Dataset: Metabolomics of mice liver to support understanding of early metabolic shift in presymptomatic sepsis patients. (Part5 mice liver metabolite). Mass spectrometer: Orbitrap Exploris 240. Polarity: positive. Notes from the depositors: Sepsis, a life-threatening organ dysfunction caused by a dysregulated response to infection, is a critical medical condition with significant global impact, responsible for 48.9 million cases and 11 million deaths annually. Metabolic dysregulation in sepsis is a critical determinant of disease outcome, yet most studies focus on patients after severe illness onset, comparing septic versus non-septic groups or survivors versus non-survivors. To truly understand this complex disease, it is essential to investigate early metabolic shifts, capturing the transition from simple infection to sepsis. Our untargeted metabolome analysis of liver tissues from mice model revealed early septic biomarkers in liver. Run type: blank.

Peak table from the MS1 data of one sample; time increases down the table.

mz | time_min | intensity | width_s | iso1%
503.822 | 8.35 | 8.0e4 | 3 | -
272.258 | 8.36 | 3.7e5 | 3 | -
277.180 | 8.36 | 3.1e5 | 4 | -
964.585 | 8.36 | 3.0e5 | 3 | -
438.769 | 8.36 | 2.7e5 | 3 | -
460.781 | 8.36 | 2.0e5 | 8 | -
183.174 | 8.36 | 1.6e5 | 31 | -
97.065 | 8.36 | 1.3e5 | 59 | -
288.922 | 8.36 | 1.3e5 | 37 | -
128.071 | 8.36 | 1.2e5 | 47 | -
120.102 | 8.36 | 1.0e5 | 57 | -
332.860 | 8.36 | 8.7e4 | 6 | -
332.251 | 8.36 | 8.3e4 | 4 | -
416.756 | 8.37 | 2.7e5 | 3 | -
253.141 | 8.37 | 2.5e5 | 3 | -
157.086 | 8.37 | 2.2e5 | 3 | -
239.128 | 8.37 | 1.8e5 | 5 | -
119.034 | 8.38 | 4.1e5 | 3 | -
101.023 | 8.38 | 4.0e5 | 3 | -
436.269 | 8.38 | 3.9e5 | 3 | -
269.173 | 8.38 | 2.8e5 | 5 | -
394.743 | 8.38 | 2.4e5 | 3 | -
115.039 | 8.38 | 2.2e5 | 5 | -
381.243 | 8.38 | 1.8e5 | 3 | -
133.086 | 8.38 | 1.5e5 | 76 | -
313.237 | 8.38 | 1.3e5 | 5 | -
129.052 | 8.39 | 1.1e5 | 24 | -
289.179 | 8.39 | 9.5e4 | 5 | -
367.257 | 8.42 | 3.8e5 | 3 | -
190.077 | 8.42 | 1.0e5 | 24 | -
104.071 | 8.43 | 1.5e5 | 3 | -
256.191 | 8.44 | 4.1e5 | 3 | -
330.227 | 8.44 | 3.2e5 | 3 | -
86.060 | 8.44 | 2.5e5 | 3 | -
165.091 | 8.44 | 2.1e5 | 5 | -
296.222 | 8.44 | 1.6e5 | 3 | -
216.196 | 8.44 | 1.4e5 | 3 | -
301.141 | 8.44 | 1.2e5 | 24 | -
415.211 | 8.44 | 8.2e4 | 4 | -
368.301 | 8.45 | 4.0e5 | 3 | -
265.180 | 8.45 | 2.5e5 | 3 | -
245.100 | 8.45 | 2.3e5 | 87 | -
315.157 | 8.45 | 2.1e5 | 3 | -
226.141 | 8.45 | 1.4e5 | 52 | -
183.078 | 8.45 | 1.4e5 | 68 | -
725.521 | 8.45 | 1.1e5 | 9 | -
221.190 | 8.45 | 9.1e4 | 5 | -
341.305 | 8.45 | 7.9e4 | 13 | -
225.132 | 8.46 | 9.8e4 | 24 | -
211.206 | 8.46 | 9.6e4 | 18 | -
255.158 | 8.46 | 6.9e4 | 11 | -
289.194 | 8.47 | 2.6e5 | 3 | -
195.138 | 8.47 | 1.0e5 | 26 | -
179.107 | 8.47 | 1.0e5 | 31 | -
368.425 | 8.47 | 1.0e5 | 23 | -
280.162 | 8.47 | 1.0e5 | 11 | -
235.133 | 8.47 | 1.0e5 | 3 | -
175.148 | 8.47 | 8.2e4 | 5 | -
134.959 | 8.47 | 8.1e4 | 5 | -
332.251 | 8.47 | 7.6e4 | 5 | -
129.055 | 8.47 | 7.4e4 | 3 | -
189.112 | 8.47 | 6.9e4 | 5 | -
165.055 | 8.48 | 3.6e5 | 4 | -
253.143 | 8.48 | 2.7e5 | 5 | -
197.081 | 8.48 | 2.6e5 | 4 | -
307.248 | 8.48 | 2.2e5 | 3 | -
347.162 | 8.48 | 1.7e5 | 3 | -
163.148 | 8.48 | 1.0e5 | 5 | -
84.044 | 8.48 | 8.2e4 | 15 | -
290.926 | 8.48 | 7.7e4 | 4 | -
113.096 | 8.48 | 6.5e4 | 5 | -
240.232 | 8.50 | 3.0e5 | 3 | -
186.185 | 8.50 | 2.9e5 | 3 | -
293.175 | 8.50 | 1.5e5 | 4 | -
137.096 | 8.50 | 8.6e4 | 19 | -
207.159 | 8.50 | 7.6e4 | 9 | -
279.195 | 8.52 | 1.1e5 | 3 | -
294.206 | 8.53 | 3.9e5 | 4 | -
320.243 | 8.53 | 3.8e5 | 6 | -
315.135 | 8.53 | 3.4e5 | 4 | -
313.237 | 8.53 | 1.2e5 | 6 | -
215.164 | 8.53 | 1.2e5 | 4 | -
399.272 | 8.54 | 1.2e5 | 3 | -
335.220 | 8.54 | 1.2e5 | 4 | -
73.066 | 8.54 | 1.1e5 | 8 | -
427.267 | 8.54 | 1.1e5 | 20 | -
98.096 | 8.54 | 1.0e5 | 22 | -
103.075 | 8.54 | 1.0e5 | 9 | -
111.080 | 8.54 | 7.0e4 | 7 | -
252.194 | 8.55 | 1.9e5 | 4 | -
367.245 | 8.55 | 1.6e5 | 4 | -
295.226 | 8.55 | 1.2e5 | 32 | -
273.206 | 8.55 | 1.1e5 | 3 | -
364.834 | 8.55 | 1.1e5 | 6 | -
327.253 | 8.55 | 1.0e5 | 3 | -
219.195 | 8.55 | 7.9e4 | 4 | -
149.961 | 8.55 | 7.1e4 | 6 | -
97.101 | 8.55 | 6.9e4 | 11 | -
253.215 | 8.56 | 1.9e5 | 9 | -
594.396 | 8.56 | 1.5e5 | 3 | -
581.357 | 8.57 | 1.4e5 | 3 | -
89.085 | 8.57 | 7.8e4 | 13 | -
521.328 | 8.57 | 6.5e4 | 5 | -
298.877 | 8.58 | 1.2e5 | 44 | -
213.160 | 8.58 | 8.3e4 | 15 | -
103.050 | 8.58 | 7.0e4 | 11 | -
88.022 | 8.59 | 7.6e4 | 8 | -
313.329 | 8.59 | 7.5e4 | 8 | -
236.072 | 8.60 | 1.2e5 | 43 | -
537.330 | 8.60 | 1.1e5 | 3 | -
158.154 | 8.60 | 1.0e5 | 28 | -
366.865 | 8.60 | 9.9e4 | 21 | -
134.959 | 8.60 | 7.4e4 | 9 | -
293.210 | 8.60 | 7.3e4 | 5 | -
241.216 | 8.62 | 2.0e5 | 30 | -
703.507 | 8.62 | 1.3e5 | 25 | -
263.889 | 8.62 | 9.9e4 | 24 | -
139.075 | 8.62 | 5.9e4 | 3 | -
231.207 | 8.63 | 1.8e5 | 3 | -
279.195 | 8.63 | 1.4e5 | 7 | -
520.333 | 8.63 | 8.6e4 | 11 | -
282.204 | 8.63 | 6.1e4 | 6 | -
291.253 | 8.64 | 8.9e4 | 21 | -
185.154 | 8.64 | 7.4e4 | 5 | -
215.126 | 8.64 | 6.5e4 | 4 | -
247.167 | 8.65 | 1.8e5 | 3 | -
332.331 | 8.65 | 1.3e5 | 3 | -
207.174 | 8.65 | 1.2e5 | 11 | -
535.335 | 8.65 | 1.0e5 | 9 | -
337.246 | 8.66 | 1.8e5 | 5 | -
255.123 | 8.66 | 1.4e5 | 3 | -
99.080 | 8.66 | 1.0e5 | 12 | -
248.900 | 8.66 | 9.7e4 | 10 | -
699.267 | 8.66 | 9.3e4 | 13 | -
87.085 | 8.66 | 8.9e4 | 5 | -
341.243 | 8.66 | 8.6e4 | 6 | -
438.379 | 8.66 | 7.1e4 | 6 | -
193.122 | 8.66 | 6.7e4 | 7 | -
101.060 | 8.67 | 3.3e5 | 5 | -
316.321 | 8.67 | 2.2e5 | 4 | -
413.266 | 8.67 | 1.1e5 | 36 | -
233.190 | 8.67 | 1.0e5 | 5 | -
364.834 | 8.67 | 7.7e4 | 7 | -
294.920 | 8.68 | 2.6e5 | 3 | -
503.822 | 8.68 | 1.5e5 | 12 | -
281.912 | 8.68 | 8.8e4 | 10 | -
686.438 | 8.68 | 8.0e4 | 10 | -
287.269 | 8.68 | 7.4e4 | 6 | -
183.174 | 8.68 | 7.1e4 | 7 | -
315.253 | 8.69 | 3.9e5 | 3 | -
181.159 | 8.70 | 2.0e5 | 4 | -
163.148 | 8.70 | 1.2e5 | 10 | -
499.314 | 8.70 | 9.0e4 | 15 | -
246.862 | 8.70 | 7.5e4 | 9 | -
139.075 | 8.70 | 6.5e4 | 4 | -
89.071 | 8.71 | 8.9e4 | 19 | -
244.227 | 8.71 | 8.7e4 | 6 | -
521.327 | 8.72 | 1.1e5 | 5 | -
253.143 | 8.72 | 9.9e4 | 7 | -
219.174 | 8.74 | 2.9e5 | 9 | -
102.091 | 8.74 | 1.3e5 | 45 | -
332.860 | 8.74 | 8.2e4 | 9 | -
296.899 | 8.74 | 7.7e4 | 15 | -
186.185 | 8.75 | 2.9e5 | 3 | -
288.253 | 8.75 | 1.8e5 | 4 | -
119.085 | 8.75 | 9.7e4 | 3 | -
243.195 | 8.75 | 9.3e4 | 3 | -
285.298 | 8.75 | 6.6e4 | 9 | -
163.075 | 8.76 | 3.5e5 | 4 | -
279.204 | 8.76 | 3.5e5 | 4 | -
681.996 | 8.76 | 1.3e5 | 18 | -
343.154 | 8.76 | 1.2e5 | 3 | -
543.340 | 8.76 | 9.7e4 | 18 | -
654.259 | 8.76 | 9.5e4 | 22 | -
98.984 | 8.77 | 3.6e5 | 5 | -
177.127 | 8.77 | 2.9e5 | 7 | -
211.109 | 8.77 | 2.6e5 | 6 | -
193.122 | 8.77 | 1.8e5 | 4 | -
155.047 | 8.77 | 1.7e5 | 8 | -
159.117 | 8.77 | 1.3e5 | 6 | -
397.343 | 8.77 | 1.1e5 | 7 | -
247.227 | 8.77 | 9.8e4 | 24 | -
175.112 | 8.78 | 1.2e5 | 3 | -
200.128 | 8.78 | 8.6e4 | 4 | -
269.211 | 8.79 | 2.0e5 | 7 | -
378.813 | 8.79 | 1.2e5 | 59 | -
341.305 | 8.79 | 1.1e5 | 12 | -
565.353 | 8.79 | 1.1e5 | 11 | -
613.169 | 8.80 | 2.2e5 | 3 | -
313.274 | 8.80 | 1.9e5 | 40 | -
123.092 | 8.80 | 1.8e5 | 19 | -
678.338 | 8.80 | 1.7e5 | 9 | -
635.152 | 8.80 | 1.5e5 | 3 | -
432.280 | 8.80 | 1.4e5 | 59 | -
587.367 | 8.80 | 1.2e5 | 6 | -
299.258 | 8.80 | 1.2e5 | 39 | -
267.268 | 8.80 | 1.1e5 | 36 | -
146.974 | 8.80 | 1.1e5 | 55 | -
135.117 | 8.80 | 9.4e4 | 8 | -
127.075 | 8.80 | 8.2e4 | 8 | -
581.232 | 8.81 | 4.1e5 | 4 | -
474.354 | 8.81 | 3.6e5 | 3 | -
503.290 | 8.81 | 2.6e5 | 3 | -
413.321 | 8.81 | 2.5e5 | 3 | -
412.335 | 8.81 | 2.0e5 | 3 | -
513.244 | 8.81 | 1.9e5 | 3 | -
177.993 | 8.81 | 1.7e5 | 42 | -
203.081 | 8.81 | 1.7e5 | 14 | -
548.452 | 8.81 | 1.5e5 | 5 | -
300.202 | 8.81 | 1.5e5 | 49 | -
221.190 | 8.81 | 1.5e5 | 12 | -
125.096 | 8.81 | 1.4e5 | 20 | -
116.071 | 8.81 | 1.4e5 | 64 | -
322.952 | 8.81 | 1.3e5 | 40 | -
189.978 | 8.81 | 1.2e5 | 26 | -
313.957 | 8.81 | 1.2e5 | 63 | -
117.091 | 8.81 | 1.2e5 | 50 | -
548.504 | 8.81 | 1.1e5 | 23 | -
144.065 | 8.81 | 8.9e4 | 26 | -
271.238 | 8.82 | 3.2e5 | 3 | -
778.598 | 8.82 | 2.4e5 | 4 | -
145.967 | 8.82 | 1.9e5 | 79 | -
185.154 | 8.82 | 1.7e5 | 5 | -
425.363 | 8.82 | 1.4e5 | 36 | -
134.959 | 8.82 | 8.9e4 | 7 | -
228.232 | 8.83 | 1.1e5 | 58 | -
244.191 | 8.83 | 9.2e4 | 32 | -
380.301 | 8.84 | 3.7e5 | 3 | -
310.201 | 8.84 | 3.1e5 | 4 | -
397.237 | 8.84 | 3.0e5 | 3 | -
388.254 | 8.84 | 1.4e5 | 66 | -
248.258 | 8.86 | 4.0e5 | 3 | -
351.099 | 8.86 | 3.7e5 | 3 | -
239.070 | 8.86 | 3.0e5 | 3 | -
344.186 | 8.86 | 2.8e5 | 3 | -
277.237 | 8.86 | 1.6e5 | 3 | -
226.141 | 8.87 | 1.3e5 | 11 | -
282.883 | 8.87 | 1.1e5 | 44 | -
121.101 | 8.87 | 9.8e4 | 5 | -
468.389 | 8.87 | 8.8e4 | 7 | -
223.097 | 8.88 | 4.0e5 | 3 | -
332.293 | 8.88 | 3.3e5 | 9 | -
302.144 | 8.88 | 2.3e5 | 3 | -
553.407 | 8.88 | 2.2e5 | 31 | -
177.091 | 8.88 | 2.1e5 | 4 | -
130.963 | 8.88 | 1.6e5 | 69 | -
251.186 | 8.88 | 1.5e5 | 72 | -
250.178 | 8.88 | 1.4e5 | 12 | -
460.780 | 8.88 | 1.3e5 | 22 | -
288.922 | 8.88 | 1.3e5 | 12 | -
317.115 | 8.88 | 1.3e5 | 3 | -
263.889 | 8.88 | 1.1e5 | 12 | -
217.068 | 8.88 | 1.1e5 | 11 | -
273.185 | 8.88 | 1.0e5 | 3 | -
200.128 | 8.88 | 7.9e4 | 8 | -
683.294 | 8.89 | 1.6e5 | 13 | -
361.327 | 8.89 | 1.3e5 | 10 | -
129.053 | 8.89 | 1.1e5 | 3 | -
309.119 | 8.90 | 2.5e5 | 3 | -
99.044 | 8.90 | 7.6e4 | 6 | -
445.276 | 8.91 | 2.1e5 | 5 | -
115.039 | 8.91 | 1.6e5 | 21 | -
326.146 | 8.91 | 1.2e5 | 5 | -
427.266 | 8.91 | 7.4e4 | 5 | -
378.249 | 8.92 | 2.9e5 | 3 | -
374.327 | 8.92 | 1.6e5 | 3 | -
173.078 | 8.92 | 1.4e5 | 12 | -
128.107 | 8.92 | 1.1e5 | 12 | -
281.173 | 8.93 | 4.1e5 | 3 | -
203.128 | 8.93 | 3.7e5 | 7 | -
371.101 | 8.93 | 2.7e5 | 3 | -
143.070 | 8.93 | 2.6e5 | 4 | -
186.120 | 8.93 | 2.5e5 | 7 | -
111.044 | 8.93 | 2.1e5 | 3 | -
168.919 | 8.93 | 1.3e5 | 13 | -
221.117 | 8.93 | 1.0e5 | 7 | -
382.301 | 8.93 | 8.6e4 | 4 | -
294.920 | 8.93 | 8.4e4 | 7 | -
225.148 | 8.93 | 7.8e4 | 6 | -
167.055 | 8.94 | 2.7e5 | 3 | -
298.082 | 8.94 | 2.1e5 | 3 | -
299.062 | 8.94 | 1.2e5 | 3 | -
188.128 | 8.94 | 1.0e5 | 10 | -
548.504 | 8.94 | 7.7e4 | 4 | -
207.174 | 8.95 | 1.7e5 | 18 | -
146.081 | 8.95 | 1.4e5 | 62 | -
335.165 | 8.95 | 1.0e5 | 4 | -
158.154 | 8.95 | 9.6e4 | 9 | -
503.822 | 8.95 | 9.6e4 | 10 | -
330.210 | 8.97 | 1.5e5 | 6 | -
513.322 | 8.97 | 8.9e4 | 9 | -
317.115 | 8.98 | 3.5e5 | 3 | -
88.112 | 8.98 | 1.5e5 | 13 | -
341.305 | 8.98 | 9.1e4 | 6 | -
357.147 | 8.98 | 7.4e4 | 4 | -
359.290 | 8.99 | 3.2e5 | 3 | -
698.263 | 8.99 | 2.4e5 | 23 | -
372.892 | 8.99 | 9.6e4 | 6 | -
413.266 | 8.99 | 9.5e4 | 9 | -
134.959 | 8.99 | 9.3e4 | 5 | -
217.143 | 9.00 | 3.3e5 | 9 | -
332.331 | 9.00 | 3.1e5 | 4 | -
100.112 | 9.00 | 1.3e5 | 13 | -
236.072 | 9.00 | 1.0e5 | 12 | -
654.259 | 9.00 | 9.9e4 | 10 | -
225.132 | 9.00 | 9.5e4 | 9 | -
129.055 | 9.01 | 4.0e5 | 4 | -
277.237 | 9.01 | 3.1e5 | 3 | -
269.210 | 9.01 | 1.8e5 | 17 | -
258.279 | 9.01 | 1.1e5 | 3 | -
253.179 | 9.01 | 9.1e4 | 9 | -
359.243 | 9.02 | 3.2e5 | 4 | -
394.280 | 9.02 | 1.3e5 | 3 | -
209.190 | 9.02 | 9.7e4 | 8 | -
87.084 | 9.03 | 1.9e5 | 12 | -
131.961 | 9.03 | 1.1e5 | 39 | -
293.209 | 9.04 | 2.0e5 | 5 | -
685.436 | 9.04 | 1.9e5 | 64 | -
128.071 | 9.04 | 1.1e5 | 12 | -
158.097 | 9.04 | 1.0e5 | 12 | -
183.174 | 9.05 | 2.6e5 | 5 | -
355.215 | 9.06 | 4.1e5 | 3 | -
659.482 | 9.06 | 2.6e5 | 18 | 76
398.240 | 9.06 | 1.7e5 | 3 | -
172.152 | 9.06 | 1.6e5 | 74 | -
375.255 | 9.07 | 3.5e5 | 4 | -
316.321 | 9.07 | 2.4e5 | 3 | -
394.316 | 9.07 | 1.7e5 | 3 | -
411.253 | 9.07 | 1.6e5 | 5 | -
173.117 | 9.07 | 1.4e5 | 69 | -
83.060 | 9.07 | 1.4e5 | 79 | -
727.477 | 9.08 | 3.2e5 | 3 | -
415.247 | 9.08 | 2.9e5 | 5 | -
747.770 | 9.08 | 2.6e5 | 3 | -
406.297 | 9.08 | 2.6e5 | 5 | -
131.070 | 9.08 | 2.3e5 | 5 | -
102.128 | 9.08 | 1.7e5 | 78 | -
689.492 | 9.08 | 1.6e5 | 6 | -
785.977 | 9.08 | 1.5e5 | 5 | -
396.240 | 9.08 | 1.4e5 | 5 | -
637.970 | 9.08 | 1.2e5 | 5 | -
450.825 | 9.10 | 1.6e5 | 22 | -
90.091 | 9.11 | 1.3e5 | 24 | -
131.961 | 9.11 | 1.2e5 | 7 | -
790.977 | 9.12 | 2.6e5 | 11 | -
592.128 | 9.12 | 2.4e5 | 3 | -
102.091 | 9.12 | 1.3e5 | 20 | -
675.510 | 9.13 | 3.2e5 | 13 | -
120.102 | 9.13 | 1.0e5 | 6 | -
709.535 | 9.14 | 3.7e5 | 5 | -
789.091 | 9.14 | 3.2e5 | 9 | -
363.320 | 9.14 | 2.3e5 | 3 | -
226.951 | 9.14 | 1.6e5 | 24 | -
886.665 | 9.14 | 1.5e5 | 5 | -
833.979 | 9.14 | 1.5e5 | 3 | -
123.092 | 9.14 | 1.0e5 | 5 | -
100.112 | 9.15 | 1.2e5 | 5 | -
675.654 | 9.16 | 2.2e5 | 9 | -
217.106 | 9.16 | 1.3e5 | 6 | -
176.972 | 9.16 | 1.2e5 | 5 | -
388.254 | 9.16 | 1.2e5 | 7 | -
263.889 | 9.16 | 1.1e5 | 5 | -
742.825 | 9.17 | 4.0e5 | 4 | -
467.205 | 9.17 | 3.3e5 | 3 | -
748.716 | 9.17 | 3.0e5 | 5 | -
886.166 | 9.17 | 2.7e5 | 11 | -
710.383 | 9.17 | 2.6e5 | 9 | -
784.202 | 9.17 | 2.0e5 | 9 | -
748.827 | 9.17 | 1.5e5 | 7 | -
283.175 | 9.17 | 1.3e5 | 74 | -
789.426 | 9.18 | 2.1e5 | 8 | -
445.223 | 9.18 | 1.9e5 | 3 | -
616.463 | 9.18 | 1.4e5 | 3 | -
91.054 | 9.18 | 1.3e5 | 7 | -
565.567 | 9.18 | 1.0e5 | 5 | -
326.378 | 9.19 | 4.0e5 | 3 | -
886.540 | 9.19 | 3.5e5 | 12 | -
709.585 | 9.19 | 2.5e5 | 3 | -
528.410 | 9.19 | 2.5e5 | 7 | -
637.970 | 9.19 | 1.8e5 | 6 | -
683.294 | 9.19 | 1.7e5 | 7 | -
685.436 | 9.19 | 1.7e5 | 8 | -
572.437 | 9.19 | 1.7e5 | 4 | -
350.327 | 9.19 | 1.5e5 | 3 | -
945.376 | 9.20 | 3.9e5 | 9 | -
886.603 | 9.20 | 3.9e5 | 11 | -
396.332 | 9.20 | 3.6e5 | 10 | -
255.232 | 9.20 | 3.4e5 | 16 | -
440.358 | 9.20 | 2.8e5 | 5 | -
484.384 | 9.20 | 2.2e5 | 8 | -
387.274 | 9.20 | 2.1e5 | 6 | -
705.785 | 9.20 | 2.1e5 | 7 | -
213.185 | 9.20 | 2.0e5 | 4 | -
945.175 | 9.20 | 1.9e5 | 5 | 116
422.311 | 9.20 | 1.8e5 | 4 | -
835.804 | 9.20 | 1.2e5 | 4 | -
788.260 | 9.22 | 4.1e5 | 12 | -
675.605 | 9.22 | 3.8e5 | 9 | -
789.203 | 9.22 | 3.0e5 | 14 | -
746.934 | 9.22 | 2.4e5 | 10 | -
